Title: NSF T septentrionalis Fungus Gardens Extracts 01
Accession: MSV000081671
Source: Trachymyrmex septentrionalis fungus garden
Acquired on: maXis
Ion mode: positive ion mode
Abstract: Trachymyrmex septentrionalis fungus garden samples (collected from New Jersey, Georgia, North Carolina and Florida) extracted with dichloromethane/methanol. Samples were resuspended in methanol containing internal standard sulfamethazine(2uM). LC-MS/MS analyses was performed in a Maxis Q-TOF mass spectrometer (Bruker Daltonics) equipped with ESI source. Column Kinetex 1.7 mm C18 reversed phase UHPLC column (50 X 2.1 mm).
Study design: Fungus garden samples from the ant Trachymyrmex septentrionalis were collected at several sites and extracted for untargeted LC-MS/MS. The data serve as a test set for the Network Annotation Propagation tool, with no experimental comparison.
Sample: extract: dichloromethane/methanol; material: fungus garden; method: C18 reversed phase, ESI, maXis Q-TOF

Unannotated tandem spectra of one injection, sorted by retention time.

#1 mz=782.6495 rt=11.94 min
(309.2786, 100)
(307.2633, 85)
(308.2640, 16)
(310.2856, 13)
(597.4725, 11)
(722.4696, 10)
(598.4994, 9)
(195.0023, 8)
(780.6245, 7)
(592.5410, 6)
(765.6164, 5)
(780.5027, 5)
(399.2664, 5)
(335.1966, 4)
(351.2921, 4)
(614.3843, 4)
(780.5551, 4)
(611.5073, 4)
(353.2040, 4)
(184.0797, 4)
(715.6389, 4)
(723.4710, 4)
(182.0014, 4)
(264.2409, 3)
(760.4470, 3)
(410.1587, 3)
(614.4565, 3)
(779.6386, 3)
(227.0392, 3)
(456.3533, 3)
(420.2076, 3)
(423.2979, 3)
(779.4875, 3)
(778.7502, 3)
(423.3647, 3)
(625.5062, 3)

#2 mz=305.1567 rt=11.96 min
(305.1557, 100)
(240.1541, 6)
(232.8601, 5)
(275.2130, 5)
(222.1728, 5)
(190.1226, 5)
(174.8622, 4)
(302.0463, 4)
(242.0696, 3)

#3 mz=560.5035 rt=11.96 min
(560.5059, 100)
(262.1457, 17)
(558.4960, 13)
(545.5461, 11)
(544.5077, 11)
(498.4685, 10)
(392.3269, 10)
(235.2312, 10)
(446.2492, 10)
(237.8874, 10)
(359.2852, 8)
(409.4664, 8)
(443.3279, 8)
(525.4822, 8)
(225.1601, 8)
(305.2413, 7)
(558.4631, 6)

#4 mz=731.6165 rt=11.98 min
(731.6138, 100)
(729.5722, 4)
(591.5342, 4)
(569.3839, 3)
(729.4692, 3)
(676.4588, 3)
(729.2704, 3)
(201.1654, 3)
(515.0324, 3)
(328.2465, 3)
(449.2008, 3)
(360.3228, 3)
(264.2664, 3)
(279.2419, 3)
(673.5150, 2)
(687.6262, 2)
(197.1364, 2)
(710.6578, 2)
(615.5457, 2)
(631.4102, 2)
(238.2238, 2)
(469.3220, 2)
(677.5688, 2)
(431.4136, 2)
(728.6662, 2)
(282.2738, 2)
(443.2953, 2)
(560.5003, 2)
(658.5049, 2)
(271.1082, 2)
(712.6295, 2)
(619.5061, 2)
(676.9291, 2)
(257.2273, 2)
(462.4200, 2)
(651.5196, 2)

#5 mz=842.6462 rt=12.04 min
(842.6489, 100)
(840.6334, 17)
(708.4509, 6)
(615.5015, 5)
(839.6224, 4)
(838.6504, 4)
(352.2141, 4)
(722.4813, 4)
(423.1858, 4)
(840.4600, 4)
(318.1330, 3)
(730.5137, 3)
(675.4842, 3)
(281.2455, 3)
(728.4954, 3)
(187.1460, 3)
(267.1461, 3)
(529.2580, 3)
(432.2288, 3)
(583.2481, 3)
(298.3190, 2)
(394.2248, 2)
(335.3173, 2)
(643.4368, 2)
(561.2580, 2)
(839.5295, 2)
(840.5215, 2)
(741.4131, 2)
(476.3238, 2)
(327.1383, 2)
(288.2034, 2)
(289.0865, 2)
(633.5180, 2)
(787.6895, 2)
(839.7010, 2)
(610.5760, 2)

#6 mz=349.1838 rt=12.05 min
(349.1837, 100)
(240.1257, 13)
(290.1649, 11)
(305.9622, 7)
(229.1414, 6)
(199.0746, 6)
(346.3526, 5)
(321.1960, 5)

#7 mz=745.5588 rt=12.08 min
(745.5585, 100)
(743.5807, 33)
(633.4326, 24)
(603.5360, 9)
(605.5459, 7)
(239.0520, 7)
(634.4453, 6)
(604.5361, 5)
(577.5139, 4)
(195.0025, 3)
(521.2969, 3)
(635.4428, 3)
(240.0627, 3)
(241.0613, 3)
(717.4764, 2)
(433.2322, 2)
(463.2275, 2)
(563.5150, 2)
(337.1640, 2)
(449.2022, 2)
(221.0471, 2)
(415.2346, 2)
(177.9974, 2)
(685.4149, 2)
(217.1980, 2)
(365.2379, 2)
(447.2636, 2)
(530.4778, 2)
(741.5300, 2)
(253.2503, 2)
(606.5536, 2)
(729.4770, 2)
(730.6241, 2)
(590.5000, 2)
(265.1212, 1)
(741.7112, 1)

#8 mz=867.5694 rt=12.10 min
(291.0757, 100)
(309.0825, 46)
(248.0313, 46)
(284.0509, 46)
(249.0625, 40)
(266.0427, 29)
(193.0972, 25)
(327.0932, 23)
(184.0367, 23)
(168.0642, 11)
(865.5027, 10)
(807.5113, 10)
(644.4262, 10)
(273.0630, 9)
(643.4213, 9)
(328.0962, 8)
(274.0652, 7)
(545.4590, 6)
(292.0746, 6)
(864.6605, 6)
(310.0874, 5)
(593.2702, 5)
(700.4948, 5)
(469.2801, 5)
(533.2567, 4)
(708.4518, 4)
(293.0899, 4)
(751.5196, 4)
(779.4202, 4)
(449.2984, 4)
(338.1163, 4)
(253.1619, 4)
(595.3658, 4)
(452.3498, 4)
(863.6522, 4)
(194.1063, 3)

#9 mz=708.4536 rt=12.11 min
(708.4545, 100)
(706.4811, 27)
(401.2066, 14)
(706.8112, 13)
(466.2337, 13)
(564.5062, 10)
(706.1599, 7)
(423.1893, 5)
(535.4684, 5)
(591.5200, 5)
(665.4127, 5)
(402.2066, 4)
(589.5220, 4)
(432.2378, 3)
(705.4384, 3)
(590.5209, 3)
(185.9913, 3)
(414.2424, 3)
(499.3381, 3)
(287.2021, 3)
(641.9340, 3)
(523.4724, 3)
(182.0195, 3)
(251.2407, 3)
(454.2195, 3)
(611.4910, 3)
(692.6334, 3)
(613.5200, 3)
(694.5787, 3)
(487.4050, 3)
(467.2603, 3)
(461.2797, 3)
(693.2908, 2)
(706.6107, 2)
(385.3267, 2)
(537.4098, 2)

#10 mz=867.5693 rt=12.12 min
(291.0741, 100)
(284.0525, 53)
(309.0849, 46)
(266.0427, 44)
(327.0945, 44)
(248.0327, 39)
(249.0634, 35)
(193.0983, 30)
(184.0381, 25)
(273.0621, 24)
(292.0796, 14)
(206.0227, 9)
(310.0902, 8)
(285.0545, 7)
(231.0509, 7)
(168.0664, 6)
(865.5082, 4)
(249.0322, 4)
(207.0247, 4)
(232.0357, 3)

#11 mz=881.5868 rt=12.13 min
(879.4978, 100)
(286.9900, 56)
(283.0185, 48)
(266.0394, 47)
(323.1016, 41)
(198.0495, 28)
(291.0731, 27)
(284.0498, 27)
(184.0344, 21)
(341.1124, 20)
(327.0980, 19)
(304.9978, 19)
(206.0195, 18)
(603.5350, 18)
(200.9526, 17)
(405.8441, 16)
(305.0878, 15)
(847.5208, 15)
(601.5247, 14)
(846.5173, 14)
(287.9865, 13)
(562.2787, 12)
(265.0088, 11)
(204.0497, 11)
(421.2117, 11)
(198.0861, 11)
(791.4655, 10)
(722.4677, 10)
(875.5898, 10)
(196.1108, 10)
(230.0213, 10)
(402.2060, 9)
(545.3118, 9)
(288.1253, 9)
(306.0325, 9)
(286.1287, 9)

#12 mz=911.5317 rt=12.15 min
(911.5351, 100)
(708.4568, 11)
(226.9533, 5)
(430.9163, 4)
(669.3144, 4)
(599.1617, 4)
(306.0303, 4)
(371.0639, 4)
(709.4562, 3)
(722.4626, 3)
(284.9035, 2)
(292.9678, 2)
(792.1411, 2)
(299.2635, 2)
(703.6028, 2)
(764.3266, 2)
(839.4908, 2)
(216.9299, 2)
(218.0625, 2)
(604.6618, 2)
(907.5441, 2)
(294.9453, 2)
(279.1372, 2)
(310.9456, 2)
(296.8739, 2)
(306.9547, 2)
(780.6205, 2)
(425.1890, 2)
(177.1666, 2)
(591.1291, 2)
(491.8719, 2)
(523.3809, 2)
(707.2596, 2)
(909.5365, 2)
(432.8298, 2)
(544.8260, 2)

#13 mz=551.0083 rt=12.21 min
(545.9622, 100)
(509.9879, 58)
(386.4595, 55)
(450.4727, 48)
(425.9800, 43)
(453.9788, 43)
(394.4767, 42)
(528.0229, 40)
(453.9626, 39)
(491.2893, 39)
(488.4672, 39)
(184.0776, 36)
(389.6879, 35)
(479.9763, 35)
(356.8806, 34)
(350.9706, 33)
(214.0666, 33)
(377.4597, 33)
(423.4583, 33)
(306.8564, 32)
(527.9882, 32)
(397.9658, 32)
(424.7689, 32)
(441.4953, 32)
(478.1864, 32)
(441.4615, 31)
(248.9457, 31)
(454.9740, 31)
(447.3844, 30)
(469.4691, 30)
(165.0693, 29)
(376.4604, 29)
(507.8672, 29)

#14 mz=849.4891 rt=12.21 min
(299.2576, 100)
(808.0029, 70)
(809.0042, 15)
(300.2573, 12)
(299.2990, 7)
(659.4559, 6)
(675.9652, 5)
(186.0738, 4)
(475.0162, 4)
(531.0348, 3)
(523.4707, 3)
(435.2481, 3)
(694.0197, 3)
(654.2100, 3)

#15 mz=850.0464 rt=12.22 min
(808.0019, 100)
(299.2583, 85)
(300.2629, 17)
(809.0003, 17)
(435.2527, 6)
(642.7980, 6)
(523.4609, 5)
(684.0430, 4)
(532.7697, 4)
(746.9673, 4)
(627.1415, 4)
(554.5195, 4)
(295.8280, 4)
(607.2628, 4)
(589.5184, 4)
(355.1979, 4)
(810.0114, 4)
(283.0215, 3)
(542.9193, 3)
(557.9378, 3)
(554.9242, 3)
(776.1405, 3)
(206.0208, 3)
(602.9262, 3)
(589.8212, 3)
(778.8479, 3)

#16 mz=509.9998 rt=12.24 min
(442.9973, 100)
(395.4831, 80)
(424.4724, 73)
(433.4798, 56)
(404.6910, 50)
(354.9901, 46)
(313.7931, 42)
(344.8586, 42)
(442.4839, 42)
(386.4765, 40)
(339.9751, 39)
(352.1192, 39)
(404.9519, 39)
(435.1784, 37)
(284.7438, 36)
(430.9793, 36)
(503.7440, 36)
(312.9709, 36)
(258.9271, 36)
(404.4845, 35)
(464.1373, 34)
(470.5056, 33)
(182.0384, 32)
(248.8960, 30)
(412.1120, 30)
(417.1307, 30)
(371.7957, 30)
(327.7467, 29)
(350.0696, 29)
(418.8880, 28)
(230.8872, 28)
(368.9592, 27)
(454.9343, 27)

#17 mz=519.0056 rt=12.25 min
(395.4827, 100)
(451.4930, 99)
(433.4780, 86)
(386.4778, 79)
(424.4708, 73)
(480.4766, 65)
(411.9323, 42)
(399.0146, 40)
(370.8067, 38)
(448.7424, 38)
(321.9440, 36)
(284.7649, 35)
(424.9774, 35)
(214.9100, 34)
(410.8456, 34)
(342.9290, 34)
(445.7057, 32)
(453.9364, 32)
(416.8018, 31)
(439.7371, 31)
(489.4789, 31)
(455.9448, 30)
(425.4746, 29)
(433.2791, 29)
(482.7981, 28)
(246.8703, 27)
(419.1123, 27)
(365.3795, 26)
(426.8944, 25)
(483.1190, 25)
(233.9419, 25)

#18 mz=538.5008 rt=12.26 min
(377.4649, 100)
(232.9332, 83)
(451.4928, 81)
(454.3011, 79)
(406.7024, 78)
(214.9201, 76)
(494.7621, 74)
(250.9610, 71)
(262.9803, 69)
(479.8738, 67)
(424.4746, 66)
(517.4110, 64)
(421.9653, 60)
(470.3419, 60)
(466.9719, 59)
(440.9763, 57)
(485.2186, 56)
(489.4791, 56)
(502.1555, 56)
(433.4744, 54)
(271.8794, 54)
(423.2141, 54)
(354.9006, 53)
(436.9724, 53)
(450.1561, 53)
(502.9854, 52)
(274.9505, 51)
(360.0409, 51)
(260.9695, 50)
(410.7617, 50)
(468.1651, 50)
(486.8749, 49)
(255.9356, 48)
(406.8917, 48)
(244.8594, 48)
(403.0273, 47)

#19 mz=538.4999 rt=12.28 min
(386.4702, 100)
(433.9449, 76)
(451.4910, 70)
(446.2226, 69)
(431.8191, 63)
(471.3766, 62)
(445.8326, 56)
(495.6854, 54)
(338.1838, 53)
(265.2453, 52)
(511.2213, 52)
(467.1537, 50)
(446.9673, 49)
(344.9098, 48)
(433.4711, 48)
(517.6866, 46)
(300.9913, 46)
(446.7345, 46)
(395.2303, 45)
(416.6920, 45)
(417.2690, 44)
(464.0130, 40)
(509.9107, 39)
(341.0242, 39)
(456.8090, 38)
(266.9047, 37)
(476.1768, 37)
(438.1526, 37)
(475.7151, 37)
(480.4916, 36)
(395.4848, 36)
(417.7834, 36)
(328.7718, 35)
(397.8581, 35)
(489.4756, 35)
(478.7117, 34)

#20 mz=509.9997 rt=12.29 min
(424.4710, 100)
(433.4765, 47)
(386.4777, 46)
(395.4857, 46)
(442.4879, 42)
(214.9091, 30)
(498.4810, 30)
(491.9376, 28)
(426.2043, 27)
(411.7639, 26)
(424.2618, 24)
(380.8752, 23)
(394.1624, 22)
(382.2797, 22)
(454.9327, 21)
(286.0644, 20)
(330.9587, 20)
(466.2349, 20)
(331.2394, 19)
(378.9719, 19)
(476.8990, 19)
(357.7675, 19)
(400.8985, 19)
(433.9370, 19)
(493.6801, 19)
(240.8785, 18)
(278.9344, 17)
(360.8401, 17)
(452.7097, 17)
(339.9724, 17)
(419.7345, 16)
(451.4785, 15)

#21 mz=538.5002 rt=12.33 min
(386.4763, 100)
(480.4938, 78)
(424.4723, 76)
(405.7342, 65)
(451.2920, 59)
(423.4751, 54)
(395.7725, 52)
(271.2545, 50)
(475.0992, 50)
(510.4961, 48)
(471.4886, 47)
(465.0381, 47)
(467.7303, 47)
(523.8974, 47)
(435.6784, 46)
(250.9335, 45)
(323.2238, 45)
(451.4857, 45)
(442.4761, 44)
(451.9768, 44)
(329.3187, 42)
(375.7671, 41)
(459.0168, 41)
(494.1237, 40)
(417.7758, 39)
(348.9817, 38)
(458.1272, 38)
(226.0021, 38)
(313.7984, 37)
(418.3296, 37)
(394.2536, 36)
(449.0164, 36)
(498.4952, 35)
(399.2391, 35)

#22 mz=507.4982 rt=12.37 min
(386.4768, 100)
(424.4769, 86)
(498.4889, 75)
(442.4858, 69)
(368.9782, 34)
(395.9930, 33)
(302.8211, 30)
(386.9762, 29)
(371.8069, 28)
(433.9680, 27)
(394.2391, 27)
(248.8959, 26)
(377.9727, 25)
(451.9966, 24)
(390.3387, 24)
(320.8261, 24)
(447.9663, 24)
(336.8039, 22)
(454.9222, 22)
(464.8242, 22)
(368.3343, 21)
(379.0489, 21)
(498.9965, 21)
(441.9908, 20)
(423.0066, 20)
(482.8705, 20)
(423.2381, 19)
(449.1512, 19)
(238.8375, 19)
(296.9491, 19)
(350.8248, 17)
(412.7293, 17)
(458.1918, 17)
(428.1267, 17)
(325.7708, 17)
(337.2066, 17)

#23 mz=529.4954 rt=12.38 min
(424.4724, 100)
(395.4837, 99)
(507.5102, 84)
(377.9779, 67)
(442.4765, 62)
(443.0297, 58)
(451.4892, 57)
(480.9900, 51)
(298.0208, 43)
(400.2054, 43)
(456.2402, 41)
(363.0547, 41)
(407.7983, 41)
(314.3545, 41)
(306.8179, 40)
(451.9948, 40)
(418.7691, 40)
(468.8758, 39)
(460.2057, 38)
(365.3001, 37)
(401.8438, 34)
(204.8902, 33)
(336.9160, 33)
(380.8189, 33)
(480.4782, 33)
(441.7123, 32)
(442.9979, 32)
(217.9195, 31)
(287.9969, 31)
(503.1314, 31)
(463.8056, 30)
(450.1984, 30)
(424.1510, 29)
(365.8004, 29)
(453.7723, 29)
(487.1659, 29)

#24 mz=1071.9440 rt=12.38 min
(1029.9160, 100)
(1011.9078, 69)
(1013.9080, 61)
(1031.9250, 47)
(922.0087, 43)
(1047.9086, 42)
(1012.9279, 36)
(1033.0204, 23)
(241.0290, 23)
(389.9893, 21)
(764.0689, 21)
(591.7051, 20)
(1049.9132, 20)
(809.1542, 20)
(637.8975, 20)
(895.4425, 19)
(954.2455, 19)
(1032.9183, 18)
(297.9056, 18)
(1012.0440, 17)
(1030.9169, 17)
(576.2222, 16)
(988.9212, 16)
(1010.1365, 16)
(495.3881, 15)
(859.8092, 15)
(1027.9169, 15)
(588.2178, 15)
(1012.8882, 15)
(930.3824, 15)
(357.0365, 14)
(1045.9255, 14)
(264.8735, 14)
(562.1831, 14)
(563.9710, 13)
(1044.3800, 13)

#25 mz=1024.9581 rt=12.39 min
(1001.9335, 100)
(1005.9657, 51)
(1011.9457, 47)
(922.0127, 44)
(983.9283, 39)
(1013.9461, 35)
(985.9509, 19)
(1003.9645, 19)
(1021.9410, 19)
(1006.9725, 18)
(342.9062, 17)
(394.4106, 17)
(1003.9166, 17)
(1002.9256, 16)
(320.8319, 16)
(772.0480, 16)
(943.9847, 16)
(944.9818, 16)
(922.9998, 15)
(1024.9569, 15)
(708.5573, 15)
(879.1884, 15)
(770.0005, 15)
(548.4246, 14)
(756.2352, 14)
(919.1959, 13)
(910.9429, 13)
(818.0552, 12)
(995.9915, 12)
(1002.0382, 12)
(654.8988, 11)
(1007.9406, 11)
(928.7101, 11)
(897.9360, 10)
(924.0168, 10)
(922.2941, 10)

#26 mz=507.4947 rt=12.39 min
(442.4961, 100)
(395.4795, 60)
(498.4931, 50)
(451.4820, 49)
(368.9701, 45)
(424.4854, 45)
(417.7629, 43)
(386.7576, 38)
(480.4843, 35)
(489.9056, 34)
(386.4761, 32)
(278.8532, 31)
(339.9759, 29)
(365.2661, 27)
(381.7644, 26)
(301.1508, 25)
(335.7562, 24)
(365.7447, 24)
(386.8003, 24)
(230.0681, 23)
(461.0975, 23)
(370.9756, 23)
(395.7385, 23)
(481.4793, 23)
(386.9748, 22)
(491.1656, 22)
(320.9702, 22)
(321.8562, 22)
(397.8211, 21)
(422.8341, 21)
(404.4899, 21)

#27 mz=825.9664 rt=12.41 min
(825.9631, 100)
(692.9099, 15)
(823.0286, 11)
(677.6886, 10)
(822.0043, 9)
(667.6511, 9)
(566.7310, 8)
(528.8085, 8)
(228.9132, 8)
(596.7787, 8)
(629.0607, 8)
(675.4075, 7)
(600.7300, 6)
(503.6754, 6)
(576.6966, 6)
(764.7784, 6)
(592.0915, 6)
(694.9631, 6)
(608.6339, 5)
(537.6336, 5)
(563.7974, 5)
(611.7238, 5)
(714.4893, 5)
(552.7205, 5)
(684.6492, 5)
(696.5087, 5)
(669.6602, 5)
(512.9916, 4)
(764.3267, 4)
(625.7872, 4)
(643.1413, 4)
(803.6138, 4)
(654.7718, 4)
(674.6254, 4)
(574.8984, 3)
(240.9470, 3)

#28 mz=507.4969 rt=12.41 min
(424.4739, 100)
(395.4821, 86)
(386.4742, 62)
(355.2807, 42)
(424.9691, 40)
(321.9267, 34)
(442.4769, 34)
(414.4958, 33)
(312.9612, 33)
(328.9170, 31)
(433.4781, 30)
(314.9450, 28)
(395.9769, 27)
(299.8510, 27)
(304.9234, 26)
(453.9417, 26)
(434.8718, 26)
(462.9765, 26)
(371.9611, 25)
(245.9129, 25)
(480.4814, 25)
(358.7782, 24)
(321.3291, 23)
(386.9748, 22)
(404.4919, 21)
(428.6852, 21)
(467.1615, 21)
(431.9261, 20)
(349.2049, 20)
(392.7482, 20)

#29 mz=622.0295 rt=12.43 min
(622.0371, 100)
(552.9429, 26)
(533.1258, 26)
(470.5051, 18)
(435.1642, 16)
(462.8653, 16)
(516.7466, 16)
(467.7022, 15)
(539.9929, 14)
(479.4015, 14)
(243.0940, 14)
(520.0085, 14)
(456.8428, 14)
(557.9075, 13)
(311.1711, 13)
(486.9249, 13)
(330.9608, 12)
(405.6960, 11)
(323.2252, 11)
(553.2863, 11)
(498.6567, 11)
(280.9169, 10)
(558.0034, 10)
(394.9748, 9)
(417.9106, 9)
(556.6755, 9)
(353.1950, 8)
(458.6612, 7)
(401.8945, 7)
(471.8285, 7)
(559.0843, 7)
(421.7644, 7)
(557.7046, 7)
(615.8083, 6)
(475.9836, 6)
(440.9420, 5)

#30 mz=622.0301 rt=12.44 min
(622.0287, 100)
(392.7254, 26)
(354.3312, 14)
(605.4700, 13)
(413.9634, 13)
(476.0026, 13)
(442.8606, 12)
(444.6528, 12)
(356.1982, 11)
(528.7227, 11)
(306.0448, 10)
(435.0603, 10)
(378.9708, 10)
(555.6343, 10)
(385.1370, 10)
(477.9834, 10)
(528.6924, 10)
(501.0863, 9)
(382.2470, 9)
(349.3770, 8)
(499.7341, 8)
(325.8878, 8)
(526.7343, 8)
(540.0170, 8)
(426.8409, 8)
(499.0427, 7)
(620.2562, 6)
(558.8950, 6)
(556.7239, 6)
(235.0245, 6)
(571.6759, 5)
(464.7354, 5)
(341.7781, 4)

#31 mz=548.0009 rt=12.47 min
(282.8796, 100)
(488.4876, 100)
(376.4536, 96)
(294.0185, 92)
(390.2192, 88)
(247.9381, 87)
(432.7310, 86)
(440.4706, 83)
(421.4645, 82)
(356.1345, 79)
(546.0402, 78)
(263.8856, 76)
(522.1484, 76)
(428.7921, 75)
(433.2934, 75)
(371.8586, 71)
(420.3237, 66)
(451.9498, 65)
(484.7794, 65)
(394.2151, 63)
(380.8013, 60)
(453.4829, 60)
(504.1355, 59)
(533.7160, 59)
(425.7339, 50)
(371.9790, 47)

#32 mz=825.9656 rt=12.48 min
(825.9581, 100)
(684.3735, 11)
(465.9864, 9)
(822.0165, 8)
(564.8088, 7)
(708.8911, 7)
(385.8169, 6)
(594.7041, 6)
(299.2314, 6)
(542.9168, 6)
(519.1017, 6)
(664.6530, 6)
(450.7359, 5)
(592.0887, 5)
(401.8619, 5)
(259.9594, 5)
(592.7703, 5)
(737.5580, 5)
(397.8794, 5)
(480.7006, 5)
(552.2729, 5)
(552.4412, 5)
(469.9196, 5)
(597.6568, 5)
(544.8145, 4)
(581.0618, 4)
(692.5708, 4)
(655.0341, 4)
(340.2173, 4)
(561.9733, 4)
(637.1541, 4)
(784.6729, 4)
(721.8453, 3)
(494.8846, 3)
(688.6732, 3)
(450.8074, 3)

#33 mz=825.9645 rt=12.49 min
(825.9678, 100)
(822.0031, 13)
(790.0007, 9)
(659.3158, 8)
(697.2712, 8)
(614.1813, 8)
(483.7714, 8)
(485.8202, 7)
(501.4925, 6)
(355.9258, 6)
(606.1886, 6)
(652.5950, 6)
(711.4908, 5)
(581.9370, 5)
(593.1486, 5)
(484.9654, 5)
(649.6890, 5)
(707.0182, 5)
(637.1301, 5)
(640.8519, 5)
(702.6018, 5)
(616.1569, 4)
(510.7316, 4)
(695.9409, 4)
(783.9981, 4)
(594.6691, 4)
(725.9883, 4)
(572.7787, 3)
(503.8000, 3)
(615.6398, 3)
(728.6088, 3)
(445.1446, 3)
(583.9340, 3)
(823.0421, 3)
(462.7389, 2)

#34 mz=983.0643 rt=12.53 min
(922.0010, 100)
(923.0145, 27)
(802.6583, 18)
(749.0354, 15)
(943.9936, 14)
(356.0472, 13)
(512.3069, 12)
(783.7744, 12)
(428.3609, 11)
(439.8186, 11)
(355.0673, 10)
(950.0234, 10)
(614.9979, 10)
(938.9418, 10)
(789.4361, 10)
(353.3666, 9)
(417.9413, 9)
(556.8295, 9)
(368.9603, 8)
(592.8052, 8)
(751.8680, 8)
(924.0395, 8)
(890.6509, 7)
(899.8934, 7)
(836.5516, 7)
(752.2820, 7)
(775.4807, 7)
(927.8972, 7)
(946.0375, 7)
(659.9384, 6)
(809.7551, 6)
(709.7930, 6)
(950.4777, 6)
(979.9619, 6)
(883.2639, 5)
(827.0953, 5)

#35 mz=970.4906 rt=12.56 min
(922.0070, 100)
(510.4986, 28)
(923.0176, 21)
(728.2799, 17)
(519.1486, 15)
(960.9841, 14)
(925.9023, 13)
(687.9541, 12)
(780.3506, 12)
(452.3038, 12)
(958.5128, 12)
(940.9944, 12)
(764.8533, 11)
(924.0287, 10)
(789.9923, 9)
(436.1561, 9)
(585.7036, 9)
(471.7965, 9)
(251.1231, 9)
(811.5207, 9)
(816.8284, 8)
(836.6303, 8)
(828.8423, 8)
(955.8247, 8)
(822.7399, 7)
(926.0609, 7)
(878.5361, 7)
(810.2144, 7)
(918.4535, 7)
(931.7562, 7)
(624.7305, 6)
(860.5921, 6)
(830.6040, 6)
(928.9462, 6)
(680.8069, 5)

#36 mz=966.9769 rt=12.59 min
(921.9985, 100)
(371.7949, 15)
(923.0094, 14)
(655.7043, 13)
(789.9754, 12)
(359.4162, 11)
(483.5219, 10)
(841.8790, 10)
(384.4452, 10)
(265.0254, 9)
(431.9333, 9)
(461.3760, 9)
(467.3269, 8)
(519.5091, 8)
(959.9680, 8)
(861.7713, 8)
(640.2387, 8)
(923.9893, 8)
(649.9330, 7)
(811.6998, 7)
(830.7629, 7)
(901.7750, 7)
(849.3746, 6)
(949.9719, 6)
(803.7747, 6)
(752.6616, 6)
(575.7328, 6)
(931.8175, 6)
(787.6169, 5)
(700.6639, 5)
(710.5874, 5)
(824.5615, 5)
(825.6215, 5)
(929.7616, 5)
(927.0233, 5)
(766.7939, 4)

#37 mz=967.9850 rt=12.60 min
(922.0098, 100)
(389.3878, 20)
(364.7820, 17)
(451.4772, 17)
(471.9280, 17)
(289.1725, 16)
(473.0075, 16)
(923.0706, 15)
(498.4869, 14)
(569.5657, 14)
(922.9899, 13)
(924.0347, 12)
(777.7879, 11)
(854.3021, 11)
(663.6265, 11)
(901.9938, 11)
(693.5765, 11)
(797.8342, 11)
(710.7485, 11)
(733.9365, 11)
(754.2049, 11)
(397.0210, 10)
(842.8958, 10)
(744.3481, 9)
(747.0292, 9)
(790.0066, 9)
(806.3337, 9)
(732.5183, 8)
(728.1211, 8)
(874.7708, 7)
(418.4507, 6)
(835.6988, 6)
(863.9559, 6)
(579.6534, 6)
(878.3352, 6)
(654.1863, 5)

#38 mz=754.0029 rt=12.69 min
(711.9460, 100)
(713.9416, 21)
(712.0364, 19)
(446.8724, 17)
(359.0301, 14)
(686.9232, 14)
(620.6787, 12)
(738.7370, 12)
(578.7653, 11)
(426.8120, 10)
(531.1136, 10)
(543.8639, 10)
(549.5121, 10)
(564.7536, 10)
(612.0065, 10)
(517.2637, 9)
(672.0894, 9)
(476.8437, 8)
(288.8053, 8)
(382.8381, 8)
(622.0214, 8)
(715.9931, 8)
(712.9730, 7)
(676.7881, 7)
(611.3427, 7)
(315.8943, 6)
(336.0326, 6)
(634.7711, 5)

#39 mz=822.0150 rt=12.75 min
(822.0258, 100)
(406.7847, 35)
(276.9289, 32)
(737.5840, 30)
(693.9224, 26)
(667.6652, 23)
(786.8963, 23)
(437.9699, 22)
(646.0585, 21)
(581.9397, 20)
(619.7010, 20)
(430.9853, 19)
(367.0036, 18)
(609.7070, 18)
(363.0074, 16)
(758.0439, 15)
(634.9607, 14)
(572.7504, 13)
(351.9197, 13)
(685.7769, 13)
(481.8867, 10)

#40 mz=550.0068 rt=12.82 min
(320.9018, 100)
(367.4423, 100)
(356.9844, 97)
(312.9666, 94)
(302.0110, 90)
(227.0458, 82)
(325.0059, 82)
(545.9552, 81)
(304.3083, 72)
(471.8522, 72)
(411.9356, 70)
(462.1530, 66)
(385.7477, 63)
(321.9377, 60)
(502.9728, 50)
(406.2934, 37)
(319.2530, 33)
(359.9255, 27)
